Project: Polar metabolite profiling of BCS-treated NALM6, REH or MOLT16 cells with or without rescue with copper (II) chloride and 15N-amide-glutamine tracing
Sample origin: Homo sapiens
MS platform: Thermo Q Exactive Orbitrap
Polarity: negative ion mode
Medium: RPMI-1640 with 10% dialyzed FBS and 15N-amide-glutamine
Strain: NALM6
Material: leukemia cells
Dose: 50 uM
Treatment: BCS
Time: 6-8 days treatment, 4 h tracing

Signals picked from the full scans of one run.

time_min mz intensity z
7.15 100.004 1.5e5 -
7.15 297.883 1.4e5 -
7.17 382.966 1.3e6 1
7.17 307.048 2.0e5 -
7.18 163.026 2.1e6 1
7.18 116.073 1.6e6 -
7.18 323.062 1.2e6 -
7.18 122.087 9.9e5 -
7.18 365.036 9.5e5 1
7.18 201.027 6.7e5 -
7.18 335.043 3.5e5 -
7.18 189.005 3.2e5 -
7.18 261.043 3.2e5 -
7.18 527.025 2.0e5 -
7.18 270.102 1.3e5 -
7.18 166.056 1.2e5 -
7.20 119.036 1.4e6 -
7.20 247.027 7.2e5 -
7.20 364.972 2.6e5 -
7.20 291.036 2.6e5 -
7.20 292.012 1.9e5 -
7.20 291.053 1.7e5 -
7.20 175.015 1.5e5 -
7.20 246.031 1.4e5 -
7.23 124.000 1.4e6 -
7.23 121.001 1.3e6 -
7.23 728.992 4.9e5 -
7.23 115.042 3.9e5 -
7.23 782.946 3.0e5 -
7.23 730.989 2.8e5 1
7.23 386.973 2.8e5 1
7.23 774.959 1.7e5 -
7.23 221.031 1.5e5 -
7.23 151.053 1.3e5 -
7.23 124.990 1.3e5 -
7.23 111.022 1.2e5 -
7.25 324.066 1.2e5 1
7.25 120.071 8.4e5 -
7.25 134.051 4.5e5 -
7.25 557.018 4.3e5 1
7.25 291.009 3.5e5 -
7.25 333.047 3.3e5 -
7.25 129.057 2.7e5 -
7.25 752.971 2.7e5 -
7.25 155.048 2.5e5 -
7.25 247.046 2.5e5 -
7.25 192.052 2.3e5 -
7.25 322.997 1.8e5 -
7.25 101.061 1.7e5 -
7.25 336.066 1.6e5 -
7.25 319.048 1.4e5 -
7.25 350.050 1.3e5 -
7.25 203.057 1.3e5 -
7.25 571.016 1.3e5 -
7.25 351.960 1.2e5 -
7.25 425.989 1.2e5 -
7.27 378.988 3.4e5 1
7.27 579.001 1.8e5 1
7.28 146.047 1.1e6 -
7.28 177.042 1.1e6 -
7.28 158.024 8.0e5 -
7.28 142.016 6.5e5 -
7.28 217.036 6.0e5 -
7.28 256.047 2.9e5 -
7.28 116.037 2.6e5 -
7.28 203.038 2.2e5 -
7.28 244.008 1.2e5 -
7.30 245.031 2.1e5 -
7.30 321.001 2.2e6 -
7.30 119.037 2.0e6 1
7.30 159.012 1.5e6 -
7.30 363.038 1.3e6 1
7.30 304.068 1.3e6 -
7.30 165.998 1.1e6 -
7.30 335.063 1.1e6 -
7.30 207.052 8.5e5 -
7.30 241.021 7.6e5 1
7.30 150.003 6.5e5 -
7.30 518.964 5.8e5 1
7.30 140.001 5.6e5 -
7.30 157.027 5.0e5 -
7.30 114.034 4.7e5 -
7.30 362.042 4.2e5 -
7.30 364.967 4.1e5 -
7.30 113.037 3.7e5 -
7.30 249.062 3.5e5 1
7.30 158.016 3.5e5 -
7.30 203.021 3.4e5 -
7.30 287.041 3.1e5 -
7.30 231.052 2.7e5 -
7.30 307.068 2.7e5 1
7.30 201.983 2.7e5 -
7.30 235.047 2.6e5 -
7.30 288.976 2.3e5 -
7.30 407.064 2.3e5 -
7.30 390.049 2.1e5 -
7.30 373.022 2.0e5 -
7.30 289.057 1.8e5 -
7.30 381.971 1.8e5 -
7.30 365.177 1.8e5 -
7.30 333.028 1.5e5 -
7.30 368.982 1.4e5 -
7.30 263.041 1.4e5 -
7.30 197.978 1.3e5 -
7.30 131.036 1.3e5 -
7.30 353.073 1.3e5 -
7.30 87.045 1.2e5 -
7.30 565.005 1.2e5 -
7.30 319.067 1.2e5 -
7.30 393.049 1.2e5 -
7.30 91.250 1.2e5 -
7.32 504.081 1.3e5 -
7.33 161.011 1.7e6 -
7.33 172.027 1.2e6 -
7.33 174.014 7.6e5 -
7.33 275.022 7.1e5 1
7.33 133.016 5.4e5 -
7.33 197.032 4.1e5 -
7.33 187.026 3.3e5 -
7.33 76.012 3.0e5 -
7.33 72.993 2.8e5 -
7.33 353.037 2.6e5 1
7.33 126.021 2.5e5 -
7.33 141.021 2.5e5 -
7.33 193.036 2.3e5 -
7.33 202.037 1.9e5 -
7.33 381.032 1.8e5 -
7.33 189.042 1.7e5 -
7.33 125.037 1.6e5 -
7.33 122.008 1.5e5 -
7.33 199.992 1.4e5 -
7.33 112.014 1.3e5 -
7.35 305.071 1.5e5 -
7.35 230.011 2.0e6 1
7.35 87.009 1.3e6 -
7.35 127.005 5.6e5 -
7.35 174.042 3.1e5 -
7.35 188.021 2.3e5 -
7.35 152.997 1.6e5 -
7.35 204.052 1.6e5 -
7.35 200.999 1.6e5 -
7.35 279.036 1.6e5 -
7.35 219.015 1.4e5 -
7.35 171.042 1.4e5 -
7.35 124.005 1.4e5 -
7.35 159.998 1.3e5 -
7.37 334.991 1.2e5 -
7.38 94.981 1.1e6 -
7.38 151.063 3.0e5 -
7.38 201.053 2.4e5 -
7.38 113.997 2.3e5 -
7.38 131.000 2.3e5 -
7.38 191.011 2.1e5 -
7.40 361.023 7.2e5 1
7.40 136.042 6.1e5 -
7.40 187.099 3.1e5 -
7.40 274.482 2.1e5 -
7.40 360.026 2.0e5 -
7.40 360.039 1.4e5 1
7.40 104.036 1.2e5 -
7.42 593.960 4.9e5 -
7.42 135.032 1.4e6 -
7.42 113.026 2.9e5 -
7.42 296.476 2.5e5 -
7.42 406.992 1.7e5 -
7.42 351.979 1.4e5 -
7.42 316.739 1.3e5 -
7.42 243.024 1.3e5 -
7.42 318.738 1.2e5 -
7.44 322.003 9.2e5 1
7.44 294.994 4.8e5 -
7.44 315.017 4.2e5 1
7.44 287.058 3.3e5 -
7.44 387.821 2.4e5 -
7.44 317.052 2.2e5 -
7.44 389.820 1.2e5 -
7.45 85.030 1.8e6 -
7.45 289.029 1.8e6 1
7.45 586.993 1.3e6 1
7.45 265.057 1.1e6 1
7.45 275.997 8.4e5 -
7.45 126.907 7.4e5 -
7.45 278.013 7.0e5 1
7.45 405.029 6.5e5 1
7.45 228.997 5.9e5 1
7.45 245.040 5.4e5 1
7.45 319.988 4.6e5 -
7.45 298.003 2.9e5 -
7.45 465.070 1.8e5 -
7.45 217.017 1.8e5 -
7.45 514.030 1.8e5 1
7.45 273.062 1.7e5 -
7.45 594.961 1.7e5 -
7.45 425.004 1.6e5 -
7.45 153.032 1.5e5 -
7.45 154.982 1.5e5 -
7.45 291.975 1.3e5 -
7.45 691.181 1.3e5 -
7.45 244.047 1.3e5 -
7.47 219.052 3.2e5 -
